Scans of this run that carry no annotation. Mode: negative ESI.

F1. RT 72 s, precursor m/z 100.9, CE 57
96.8, 64 | 100.9, 64 | 100.9, 100

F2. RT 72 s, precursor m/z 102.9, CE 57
56.7, 21 | 59.0, 100 | 90.1, 22

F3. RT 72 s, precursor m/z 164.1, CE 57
58.7, 17 | 62.0, 24 | 65.1, 16 | 72.0, 28 | 78.2, 16 | 83.7, 15 | 87.1, 18 | 92.9, 21 | 147.0, 100 | 149.2, 18 | 164.1, 68

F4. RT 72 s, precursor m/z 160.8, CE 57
64.4, 8 | 70.5, 9 | 102.8, 8 | 113.1, 8 | 116.9, 37 | 154.5, 9 | 160.8, 100

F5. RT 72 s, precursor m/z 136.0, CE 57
54.8, 19 | 64.9, 18 | 70.0, 15 | 102.5, 19 | 123.6, 19 | 136.0, 100

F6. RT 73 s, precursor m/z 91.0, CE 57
56.1, 100

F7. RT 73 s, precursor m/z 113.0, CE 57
69.0, 100 | 113.0, 4

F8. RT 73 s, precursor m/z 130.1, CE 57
62.7, 7 | 130.1, 100

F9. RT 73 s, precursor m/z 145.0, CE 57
60.6, 20 | 65.5, 23 | 73.2, 19 | 87.0, 21 | 99.9, 19 | 111.2, 27 | 115.9, 100 | 119.9, 19 | 127.3, 20 | 132.2, 22

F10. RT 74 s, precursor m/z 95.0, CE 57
68.2, 29 | 77.0, 37 | 95.0, 100 | 95.0, 37

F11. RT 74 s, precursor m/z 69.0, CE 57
50.5, 4 | 52.6, 5 | 55.7, 5 | 69.0, 100

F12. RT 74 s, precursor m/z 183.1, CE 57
69.0, 62 | 69.8, 33 | 78.7, 29 | 83.0, 35 | 94.9, 100 | 99.9, 29 | 113.0, 44 | 138.9, 59 | 139.1, 34 | 140.1, 31 | 183.1, 88

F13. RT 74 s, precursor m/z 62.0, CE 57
57.7, 2 | 59.6, 2 | 61.8, 1 | 62.0, 100

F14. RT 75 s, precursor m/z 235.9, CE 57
76.3, 78 | 81.2, 99 | 88.0, 87 | 94.1, 91 | 134.0, 100 | 197.5, 88 | 222.7, 95

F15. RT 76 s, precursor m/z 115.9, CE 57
60.1, 6 | 60.4, 6 | 99.9, 71 | 101.1, 6 | 104.9, 7 | 111.6, 5 | 115.9, 100 | 116.1, 21

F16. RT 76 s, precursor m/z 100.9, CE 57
51.6, 38 | 55.6, 45 | 89.3, 43 | 100.9, 100

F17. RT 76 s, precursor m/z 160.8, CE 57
62.6, 7 | 69.5, 8 | 85.2, 8 | 99.9, 9 | 109.0, 8 | 116.9, 36 | 142.9, 7 | 160.8, 100

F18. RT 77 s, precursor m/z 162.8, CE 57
85.3, 7 | 102.2, 6 | 119.0, 7 | 125.0, 8 | 162.8, 100

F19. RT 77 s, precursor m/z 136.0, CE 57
65.0, 14 | 71.5, 18 | 78.8, 18 | 84.0, 16 | 86.4, 15 | 89.3, 20 | 104.9, 20 | 136.0, 100

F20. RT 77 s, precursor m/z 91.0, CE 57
55.7, 94 | 62.2, 100 | 66.3, 99 | 70.6, 99

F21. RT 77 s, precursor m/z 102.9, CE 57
51.7, 31 | 59.0, 100 | 63.6, 28 | 67.0, 31 | 73.9, 37 | 87.9, 38

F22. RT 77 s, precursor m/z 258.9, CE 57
54.5, 48 | 69.0, 100 | 74.0, 54 | 86.9, 50 | 91.9, 52 | 104.9, 66 | 113.0, 66 | 146.2, 48 | 161.6, 52 | 187.1, 62

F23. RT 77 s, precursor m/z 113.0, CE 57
69.0, 100 | 113.0, 4

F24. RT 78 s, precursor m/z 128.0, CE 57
70.0, 14 | 74.4, 13 | 116.7, 12 | 118.3, 15 | 128.0, 100

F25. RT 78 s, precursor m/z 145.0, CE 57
60.4, 21 | 72.3, 19 | 75.8, 22 | 99.9, 26 | 104.9, 21 | 115.9, 100

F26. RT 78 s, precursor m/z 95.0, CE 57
67.2, 29 | 77.0, 51 | 92.9, 29 | 95.0, 46 | 95.0, 100

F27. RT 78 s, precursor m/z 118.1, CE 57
52.3, 21 | 58.0, 20 | 58.6, 21 | 68.0, 20 | 93.9, 20 | 100.9, 51 | 117.9, 100

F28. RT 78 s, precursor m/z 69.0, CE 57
69.0, 100

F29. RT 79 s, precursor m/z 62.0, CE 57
51.6, 1 | 58.5, 1 | 62.0, 100

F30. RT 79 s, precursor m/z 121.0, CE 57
50.2, 15 | 55.7, 15 | 56.6, 16 | 57.3, 16 | 63.5, 15 | 79.1, 15 | 85.1, 15 | 89.2, 16 | 91.2, 16 | 107.1, 16 | 111.7, 16 | 113.3, 15 | 116.8, 17 | 121.0, 100

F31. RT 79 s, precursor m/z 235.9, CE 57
87.1, 91 | 93.6, 84 | 104.9, 100

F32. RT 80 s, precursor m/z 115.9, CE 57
61.6, 8 | 71.6, 6 | 73.4, 6 | 99.9, 74 | 105.0, 6 | 115.9, 100 | 116.1, 17

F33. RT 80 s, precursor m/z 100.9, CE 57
52.1, 54 | 63.1, 57 | 66.7, 66 | 73.4, 51 | 97.3, 61 | 98.2, 57 | 100.9, 100

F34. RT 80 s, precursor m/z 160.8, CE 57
51.1, 8 | 51.5, 7 | 52.2, 8 | 62.0, 7 | 82.6, 7 | 93.0, 8 | 95.7, 8 | 96.6, 7 | 116.9, 28 | 152.1, 12 | 153.8, 10 | 160.8, 100

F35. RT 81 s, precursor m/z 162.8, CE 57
119.0, 8 | 132.0, 7 | 133.7, 7 | 162.8, 100

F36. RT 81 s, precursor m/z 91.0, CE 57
52.1, 82 | 53.9, 95 | 55.1, 88 | 61.4, 86 | 66.4, 100 | 69.6, 92 | 71.8, 88 | 75.6, 94 | 75.9, 89 | 77.4, 82 | 79.4, 95 | 84.6, 93 | 87.2, 87 | 87.7, 100

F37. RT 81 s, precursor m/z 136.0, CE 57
56.6, 20 | 57.1, 20 | 65.2, 20 | 69.2, 18 | 94.3, 18 | 128.8, 19 | 136.0, 100

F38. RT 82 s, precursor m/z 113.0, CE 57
69.0, 100 | 113.0, 3

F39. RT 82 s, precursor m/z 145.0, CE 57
57.1, 20 | 65.8, 17 | 74.0, 18 | 77.9, 21 | 115.9, 100 | 131.0, 20 | 136.7, 23

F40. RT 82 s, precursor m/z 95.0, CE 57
54.0, 24 | 55.4, 25 | 95.0, 100 | 95.0, 33

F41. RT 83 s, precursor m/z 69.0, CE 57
64.4, 5 | 69.0, 100

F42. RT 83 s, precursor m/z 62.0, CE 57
60.4, 2 | 62.0, 100

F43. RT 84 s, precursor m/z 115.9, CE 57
56.0, 6 | 71.7, 6 | 82.4, 7 | 99.9, 78 | 114.1, 6 | 115.9, 100 | 116.1, 22

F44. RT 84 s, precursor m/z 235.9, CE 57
57.4, 99 | 60.9, 89 | 65.2, 90 | 70.1, 95 | 79.9, 99 | 92.4, 92 | 101.1, 90 | 145.7, 96 | 167.9, 88 | 171.8, 90 | 192.5, 89 | 213.6, 100 | 233.2, 95

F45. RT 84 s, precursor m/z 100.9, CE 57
69.7, 45 | 98.7, 47 | 100.7, 47 | 100.9, 100

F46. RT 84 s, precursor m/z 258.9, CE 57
59.3, 70 | 69.0, 100 | 91.3, 74 | 97.7, 66 | 100.9, 70 | 110.1, 67 | 128.6, 68 | 226.4, 74

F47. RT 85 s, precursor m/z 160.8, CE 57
64.9, 7 | 77.2, 8 | 100.1, 7 | 116.9, 26 | 142.9, 10 | 160.8, 100

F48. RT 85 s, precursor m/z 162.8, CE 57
82.4, 10 | 90.9, 8 | 93.0, 10 | 109.6, 8 | 119.0, 11 | 149.2, 8 | 162.8, 100

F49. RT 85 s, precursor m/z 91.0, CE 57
52.4, 95 | 54.9, 82 | 55.4, 85 | 55.7, 83 | 58.5, 87 | 59.7, 81 | 62.1, 81 | 63.3, 83 | 63.5, 83 | 70.6, 100 | 72.6, 87 | 74.8, 84 | 84.0, 88 | 87.6, 82

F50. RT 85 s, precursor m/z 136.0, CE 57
56.2, 18 | 57.5, 18 | 60.9, 19 | 66.4, 20 | 68.0, 18 | 73.7, 20 | 127.8, 18 | 136.0, 100

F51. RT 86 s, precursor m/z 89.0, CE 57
77.1, 64 | 89.0, 100

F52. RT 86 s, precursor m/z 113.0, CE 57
66.8, 1 | 69.0, 100 | 113.0, 3

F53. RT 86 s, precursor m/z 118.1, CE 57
89.0, 28 | 90.5, 26 | 100.9, 98 | 117.9, 100

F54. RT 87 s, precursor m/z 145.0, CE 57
53.8, 18 | 54.7, 18 | 62.6, 17 | 99.9, 22 | 110.7, 19 | 115.9, 100 | 119.7, 17

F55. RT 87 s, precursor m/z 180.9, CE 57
78.2, 15 | 89.6, 15 | 92.9, 100 | 113.0, 16 | 136.9, 62 | 154.7, 18

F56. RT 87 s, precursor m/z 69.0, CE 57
50.6, 4 | 51.3, 4 | 51.6, 5 | 51.9, 4 | 53.1, 4 | 53.3, 4 | 56.5, 4 | 58.0, 4 | 58.3, 4 | 60.9, 4 | 63.0, 4 | 64.9, 4 | 66.9, 5 | 69.0, 100

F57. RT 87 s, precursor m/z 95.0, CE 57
77.0, 26 | 95.0, 31 | 95.0, 100

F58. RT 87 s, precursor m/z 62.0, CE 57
62.0, 100

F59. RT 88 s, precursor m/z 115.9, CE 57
51.1, 4 | 52.7, 5 | 55.2, 5 | 63.6, 4 | 87.6, 5 | 99.9, 59 | 115.9, 100 | 116.1, 15

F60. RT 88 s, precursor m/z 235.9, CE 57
71.3, 100 | 77.1, 82 | 79.5, 86 | 88.3, 81 | 104.9, 90 | 104.9, 91 | 134.8, 89 | 138.7, 85

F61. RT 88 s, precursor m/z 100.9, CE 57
63.1, 47 | 73.7, 35 | 100.9, 100

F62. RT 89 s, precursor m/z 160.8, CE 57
60.3, 9 | 60.7, 9 | 104.9, 11 | 107.4, 10 | 111.2, 9 | 116.9, 32 | 133.4, 10 | 153.8, 8 | 160.8, 100

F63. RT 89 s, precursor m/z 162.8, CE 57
50.3, 9 | 119.0, 18 | 124.9, 11 | 154.7, 10 | 162.8, 100

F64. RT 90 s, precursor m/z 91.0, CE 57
50.0, 100 | 51.3, 80 | 57.3, 90 | 58.5, 83 | 64.5, 96 | 65.9, 85 | 73.5, 88 | 73.6, 80 | 75.1, 85 | 76.6, 85 | 84.9, 81 | 85.4, 80 | 86.1, 85 | 91.1, 100

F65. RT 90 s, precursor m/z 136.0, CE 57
75.8, 21 | 79.7, 17 | 102.3, 18 | 120.7, 15 | 136.0, 100

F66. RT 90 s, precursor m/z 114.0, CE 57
53.6, 32 | 69.0, 86 | 70.0, 100 | 70.7, 40 | 84.0, 41

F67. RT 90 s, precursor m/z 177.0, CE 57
50.6, 17 | 77.1, 17 | 79.2, 18 | 79.9, 17 | 82.2, 18 | 88.3, 16 | 93.0, 100 | 98.8, 16 | 105.9, 20 | 113.0, 28

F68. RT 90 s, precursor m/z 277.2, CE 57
62.1, 13 | 80.0, 100 | 137.1, 11 | 251.8, 13 | 277.2, 84

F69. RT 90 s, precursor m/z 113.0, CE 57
69.0, 100 | 100.3, 1 | 113.0, 5

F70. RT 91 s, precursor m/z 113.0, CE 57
69.0, 100 | 84.0, 1 | 113.0, 4

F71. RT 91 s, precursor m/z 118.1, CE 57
55.9, 43 | 59.6, 37 | 74.0, 50 | 99.6, 35 | 100.9, 58 | 117.9, 100

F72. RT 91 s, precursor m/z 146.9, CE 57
54.7, 14 | 62.0, 14 | 78.0, 14 | 78.2, 15 | 87.9, 74 | 98.1, 16 | 102.9, 100 | 104.4, 16 | 123.9, 38 | 126.0, 15

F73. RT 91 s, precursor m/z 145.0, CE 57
56.8, 24 | 101.2, 23 | 115.9, 100

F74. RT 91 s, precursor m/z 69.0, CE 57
58.2, 4 | 69.0, 100

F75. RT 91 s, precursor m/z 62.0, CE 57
52.4, 2 | 62.0, 100

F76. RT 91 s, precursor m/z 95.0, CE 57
57.2, 23 | 77.0, 38 | 91.2, 27 | 95.0, 53 | 95.0, 100

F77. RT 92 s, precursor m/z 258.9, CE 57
52.9, 57 | 57.6, 56 | 57.7, 48 | 69.0, 100 | 81.1, 57 | 82.1, 54 | 108.8, 48 | 113.0, 80 | 148.9, 59 | 172.7, 57

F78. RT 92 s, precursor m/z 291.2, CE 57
62.7, 9 | 72.8, 9 | 80.0, 100 | 103.6, 11 | 291.2, 81

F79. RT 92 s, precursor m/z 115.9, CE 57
53.7, 12 | 99.9, 92 | 102.8, 11 | 115.9, 100 | 116.1, 35

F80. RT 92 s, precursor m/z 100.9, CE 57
52.9, 55 | 56.3, 58 | 65.4, 51 | 75.9, 65 | 100.9, 100

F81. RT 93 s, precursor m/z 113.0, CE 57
69.0, 100 | 113.0, 3

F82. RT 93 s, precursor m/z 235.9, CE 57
53.5, 74 | 65.1, 79 | 74.5, 76 | 81.0, 80 | 118.5, 89 | 178.6, 100 | 189.3, 78 | 212.9, 85 | 227.1, 91

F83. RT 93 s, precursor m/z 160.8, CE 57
57.5, 8 | 58.0, 8 | 72.1, 8 | 77.2, 8 | 84.9, 9 | 116.9, 15 | 139.9, 9 | 160.8, 100

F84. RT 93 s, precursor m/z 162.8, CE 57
66.0, 12 | 71.8, 14 | 95.4, 10 | 106.7, 14 | 115.7, 14 | 119.0, 12 | 152.1, 12 | 162.8, 100

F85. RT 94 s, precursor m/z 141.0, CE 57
56.9, 95 | 59.4, 91 | 66.1, 89 | 71.4, 100 | 72.9, 94 | 86.5, 93 | 87.3, 89 | 91.4, 93 | 97.1, 99 | 105.4, 91 | 118.1, 94 | 118.4, 95 | 119.4, 96 | 133.4, 96

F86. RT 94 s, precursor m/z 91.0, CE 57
55.4, 96 | 66.5, 100

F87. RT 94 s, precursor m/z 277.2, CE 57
51.5, 8 | 61.8, 7 | 80.0, 100 | 81.0, 9 | 138.7, 7 | 179.5, 7 | 214.7, 7 | 223.2, 8 | 270.5, 8 | 277.2, 80

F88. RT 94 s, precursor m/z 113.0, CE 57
69.0, 100 | 113.0, 4

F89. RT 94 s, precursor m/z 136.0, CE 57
91.4, 23 | 106.0, 21 | 136.0, 100

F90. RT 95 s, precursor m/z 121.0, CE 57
54.9, 14 | 56.3, 14 | 62.3, 13 | 65.6, 13 | 80.0, 12 | 111.3, 14 | 121.0, 100

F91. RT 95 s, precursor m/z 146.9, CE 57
52.1, 8 | 59.0, 9 | 59.4, 9 | 62.0, 9 | 64.6, 11 | 84.8, 10 | 87.9, 62 | 99.6, 9 | 102.9, 100 | 103.9, 13 | 105.9, 18 | 106.1, 9 | 123.9, 36 | 147.0, 15

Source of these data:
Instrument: Thermo Q Exactive HF hybrid Orbitrap
Sample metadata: run type: blank
Title: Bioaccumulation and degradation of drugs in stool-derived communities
